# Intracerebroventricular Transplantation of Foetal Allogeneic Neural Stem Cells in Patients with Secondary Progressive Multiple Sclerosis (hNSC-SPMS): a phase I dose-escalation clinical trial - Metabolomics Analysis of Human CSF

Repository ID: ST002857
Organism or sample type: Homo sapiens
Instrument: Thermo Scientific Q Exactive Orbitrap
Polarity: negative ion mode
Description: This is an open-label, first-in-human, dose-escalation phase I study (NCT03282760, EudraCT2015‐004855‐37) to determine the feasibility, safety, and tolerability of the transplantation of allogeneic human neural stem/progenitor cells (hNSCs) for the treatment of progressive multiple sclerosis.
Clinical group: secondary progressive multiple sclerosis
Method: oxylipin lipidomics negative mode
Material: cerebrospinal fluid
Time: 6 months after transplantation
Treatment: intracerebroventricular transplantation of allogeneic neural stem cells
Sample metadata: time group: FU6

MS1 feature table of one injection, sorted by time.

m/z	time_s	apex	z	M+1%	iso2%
200.0823	347	2.5e4	-	-	-
184.0972	347	2.2e4	-	-	-
316.0746	347	2.0e5	-	-	-
643.1051	347	1.5e5	1	36	-
773.2051	347	7.4e4	1	70	45
746.1684	347	6.6e4	-	-	-
747.1695	347	5.2e4	-	-	-
150.9878	347	4.4e4	-	-	-
216.0773	347	2.8e4	-	-	-
224.0316	347	2.2e5	-	-	-
582.0495	347	1.4e5	-	-	-
639.1279	347	7.4e4	-	-	-
323.2206	347	4.7e4	-	-	-
165.2613	348	1.8e5	-	-	-
583.0467	348	1.1e5	1	38	-
313.6572	348	4.2e4	-	-	-
523.3302	348	3.4e4	-	-	-
642.1078	348	1.8e5	-	-	-
164.8176	348	1.2e5	-	-	-
734.0961	348	1.2e5	1	61	60
164.8206	348	7.6e4	-	-	-
587.5083	348	4.6e4	-	-	-
210.0702	348	3.8e4	-	-	-
757.1158	348	3.8e4	-	-	-
758.1150	348	3.5e4	-	-	-
581.0494	348	3.1e5	-	-	-
403.3065	348	2.2e5	1	23	-
281.2486	348	1.9e5	-	-	-
613.5422	348	1.7e5	1	37	-
447.0642	348	1.4e5	1	38	21
490.9972	348	1.4e5	1	44	-
595.4945	348	5.8e4	1	42	-
756.1161	348	4.1e4	-	-	-
312.4978	348	2.9e4	-	-	-
283.2642	349	1.5e5	-	-	-
154.0612	349	3.5e4	-	-	-
151.0126	349	3.3e4	-	-	-
358.0139	349	2.8e4	-	-	-
685.1520	349	1.7e5	1	53	57
667.1417	349	1.7e5	1	66	-
